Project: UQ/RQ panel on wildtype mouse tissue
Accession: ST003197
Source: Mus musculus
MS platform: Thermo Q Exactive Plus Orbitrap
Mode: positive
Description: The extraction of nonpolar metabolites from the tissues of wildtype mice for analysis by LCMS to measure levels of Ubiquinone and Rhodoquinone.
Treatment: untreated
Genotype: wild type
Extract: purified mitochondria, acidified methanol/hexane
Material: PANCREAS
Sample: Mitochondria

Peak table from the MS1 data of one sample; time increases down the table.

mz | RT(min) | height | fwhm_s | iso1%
836.282 | 10.99 | 3.2e4 | 2 | -
884.541 | 11.00 | 3.7e4 | 1 | -
734.352 | 11.00 | 3.5e4 | 7 | -
914.458 | 11.00 | 3.2e4 | 2 | -
945.487 | 11.00 | 7.0e4 | 9 | -
855.469 | 11.00 | 3.7e4 | 5 | -
915.434 | 11.00 | 4.7e4 | 9 | -
850.496 | 11.00 | 3.8e4 | 1 | -
804.582 | 11.00 | 3.1e4 | 1 | -
932.495 | 11.02 | 3.9e4 | 12 | -
907.586 | 11.02 | 3.4e4 | 1 | -
817.546 | 11.02 | 3.2e4 | 2 | -
828.541 | 11.02 | 3.8e4 | 2 | -
852.493 | 11.03 | 4.3e4 | 3 | -
804.566 | 11.03 | 3.2e4 | 5 | -
745.563 | 11.03 | 3.7e4 | 5 | -
879.512 | 11.03 | 3.6e4 | 1 | -
836.282 | 11.03 | 3.6e4 | 2 | -
850.565 | 11.04 | 4.8e4 | 4 | -
777.555 | 11.04 | 3.9e4 | 14 | -
844.500 | 11.04 | 3.5e4 | 3 | -
872.570 | 11.04 | 3.4e4 | 2 | -
828.568 | 11.04 | 3.6e4 | 1 | -
828.544 | 11.05 | 3.9e4 | 1 | -
817.537 | 11.05 | 3.6e4 | 1 | -
817.548 | 11.07 | 3.5e4 | 3 | -
772.500 | 11.07 | 3.6e4 | 2 | -
804.562 | 11.08 | 3.3e4 | 6 | -
882.495 | 11.08 | 4.2e4 | 8 | -
819.607 | 11.09 | 4.0e4 | 8 | -
830.575 | 11.09 | 3.1e4 | 1 | -
828.534 | 11.09 | 3.9e4 | 1 | -
798.538 | 11.09 | 4.3e4 | 26 | 62
852.496 | 11.10 | 3.4e4 | 4 | -
884.549 | 11.10 | 3.2e4 | 1 | -
878.550 | 11.10 | 5.7e4 | 4 | -
879.521 | 11.10 | 3.2e4 | 3 | -
796.580 | 11.10 | 5.9e4 | 21 | -
833.589 | 11.10 | 3.7e4 | 2 | -
901.530 | 11.10 | 3.3e4 | 4 | -
856.581 | 11.12 | 3.1e4 | 2 | -
912.552 | 11.12 | 3.5e4 | 6 | -
898.467 | 11.12 | 3.3e4 | 2 | -
818.583 | 11.12 | 7.2e4 | 2 | -
846.558 | 11.12 | 3.4e4 | 2 | -
883.517 | 11.12 | 3.4e4 | 14 | -
897.488 | 11.12 | 3.4e4 | 3 | -
828.527 | 11.12 | 4.6e4 | 2 | -
850.496 | 11.12 | 4.4e4 | 3 | -
890.606 | 11.12 | 3.2e4 | 10 | -
901.542 | 11.12 | 3.2e4 | 8 | -
844.532 | 11.13 | 9.1e4 | 15 | -
817.540 | 11.13 | 4.1e4 | 2 | -
926.518 | 11.13 | 4.9e4 | 10 | -
884.539 | 11.13 | 4.5e4 | 13 | -
873.571 | 11.13 | 4.1e4 | 7 | -
845.537 | 11.13 | 4.8e4 | 3 | -
850.549 | 11.14 | 5.8e4 | 1 | -
807.579 | 11.14 | 3.6e4 | 8 | -
794.567 | 11.14 | 5.2e4 | 38 | -
817.550 | 11.14 | 4.4e4 | 1 | -
754.553 | 11.15 | 4.0e4 | 10 | -
775.575 | 11.16 | 8.6e4 | 5 | -
819.586 | 11.16 | 4.0e4 | 2 | -
878.539 | 11.16 | 5.8e4 | 6 | -
846.557 | 11.16 | 3.4e4 | 3 | -
815.680 | 11.16 | 8.9e4 | 8 | -
873.571 | 11.17 | 4.2e4 | 6 | -
850.495 | 11.18 | 5.9e4 | 2 | -
926.521 | 11.18 | 4.6e4 | 1 | -
836.282 | 11.18 | 3.2e4 | 10 | -
772.524 | 11.18 | 4.5e4 | 6 | -
884.548 | 11.18 | 4.0e4 | 2 | -
781.589 | 11.18 | 4.7e4 | 1 | -
852.472 | 11.18 | 3.2e4 | 1 | -
846.546 | 11.19 | 4.2e4 | 5 | 50
892.453 | 11.20 | 6.5e4 | 4 | -
845.531 | 11.20 | 4.6e4 | 3 | -
833.597 | 11.20 | 4.3e4 | 14 | -
745.564 | 11.20 | 3.4e4 | 5 | -
820.575 | 11.20 | 3.1e4 | 2 | -
820.559 | 11.20 | 3.3e4 | 2 | -
815.703 | 11.20 | 9.0e4 | 1 | -
818.580 | 11.20 | 7.9e4 | 4 | -
931.508 | 11.20 | 4.2e4 | 11 | -
882.496 | 11.20 | 3.6e4 | 8 | -
907.587 | 11.20 | 3.3e4 | 1 | -
944.482 | 11.21 | 3.3e4 | 3 | -
788.918 | 11.21 | 3.1e4 | 1 | -
851.503 | 11.21 | 3.1e4 | 2 | -
886.548 | 11.21 | 6.7e4 | 9 | -
828.521 | 11.21 | 4.2e4 | 4 | -
918.544 | 11.21 | 3.2e4 | 12 | 50
878.551 | 11.22 | 4.9e4 | 1 | -
835.600 | 11.22 | 1.0e5 | 1 | -
760.810 | 11.22 | 5.0e4 | 1 | -
846.545 | 11.22 | 3.7e4 | 2 | -
815.680 | 11.23 | 8.5e4 | 3 | -
912.554 | 11.23 | 3.4e4 | 4 | -
932.507 | 11.23 | 3.0e4 | 3 | -
900.555 | 11.24 | 3.1e4 | 2 | -
818.597 | 11.25 | 8.6e4 | 1 | -
912.544 | 11.25 | 3.4e4 | 1 | -
907.524 | 11.25 | 3.3e4 | 1 | -
775.577 | 11.26 | 8.1e4 | 2 | -
777.555 | 11.26 | 3.6e4 | 4 | -
943.488 | 11.27 | 3.6e4 | 3 | -
874.726 | 11.27 | 5.3e4 | 15 | 59
890.599 | 11.27 | 3.6e4 | 2 | -
836.282 | 11.27 | 3.4e4 | 4 | -
817.548 | 11.27 | 3.2e4 | 6 | -
820.582 | 11.27 | 3.1e4 | 8 | -
882.506 | 11.28 | 3.2e4 | 2 | -
873.566 | 11.28 | 3.5e4 | 7 | -
901.538 | 11.28 | 3.2e4 | 9 | -
850.563 | 11.28 | 4.3e4 | 1 | -
804.563 | 11.28 | 3.3e4 | 4 | -
818.596 | 11.29 | 8.9e4 | 2 | -
788.918 | 11.29 | 3.1e4 | 9 | -
745.566 | 11.29 | 3.4e4 | 3 | -
852.494 | 11.29 | 3.4e4 | 5 | -
892.453 | 11.29 | 6.2e4 | 5 | -
845.537 | 11.29 | 4.1e4 | 4 | 61
775.582 | 11.30 | 8.9e4 | 10 | -
907.613 | 11.32 | 3.5e4 | 1 | -
892.473 | 11.32 | 6.4e4 | 1 | -
878.542 | 11.32 | 5.6e4 | 4 | -
844.530 | 11.33 | 6.6e4 | 5 | -
828.531 | 11.33 | 3.6e4 | 5 | -
836.282 | 11.33 | 3.4e4 | 1 | -
772.525 | 11.34 | 5.0e4 | 11 | -
878.531 | 11.35 | 5.0e4 | 2 | -
907.589 | 11.35 | 3.2e4 | 2 | -
882.503 | 11.36 | 3.8e4 | 3 | -
884.543 | 11.37 | 4.0e4 | 5 | -
764.497 | 11.37 | 5.7e4 | 2 | -
772.503 | 11.37 | 4.9e4 | 1 | 58
854.570 | 11.37 | 3.0e4 | 6 | -
836.282 | 11.37 | 3.4e4 | 4 | 36
845.517 | 11.37 | 3.1e4 | 1 | -
828.555 | 11.38 | 4.1e4 | 2 | -
809.614 | 11.39 | 5.7e4 | 33 | -
878.536 | 11.39 | 5.9e4 | 2 | -
882.498 | 11.39 | 3.1e4 | 5 | -
772.526 | 11.40 | 5.8e4 | 2 | 40
852.495 | 11.40 | 3.4e4 | 2 | -
873.573 | 11.40 | 3.1e4 | 1 | -
764.499 | 11.41 | 5.6e4 | 2 | -
772.501 | 11.41 | 5.0e4 | 1 | -
892.454 | 11.42 | 6.1e4 | 6 | -
828.527 | 11.42 | 4.1e4 | 1 | -
882.496 | 11.42 | 3.3e4 | 4 | -
907.524 | 11.42 | 3.1e4 | 5 | -
850.550 | 11.43 | 4.5e4 | 2 | -
931.506 | 11.43 | 3.6e4 | 5 | -
809.609 | 11.43 | 5.5e4 | 2 | -
901.534 | 11.43 | 3.2e4 | 3 | -
772.526 | 11.44 | 4.9e4 | 2 | 41
878.527 | 11.44 | 5.7e4 | 1 | -
929.610 | 11.45 | 3.3e4 | 3 | -
864.534 | 11.45 | 3.1e4 | 3 | -
878.544 | 11.45 | 5.0e4 | 1 | -
844.505 | 11.45 | 4.8e4 | 3 | 44
852.478 | 11.45 | 4.1e4 | 1 | -
772.503 | 11.46 | 4.9e4 | 1 | -
873.554 | 11.46 | 3.1e4 | 1 | -
817.552 | 11.46 | 3.1e4 | 6 | -
854.594 | 11.47 | 3.2e4 | 1 | -
804.566 | 11.48 | 3.2e4 | 2 | -
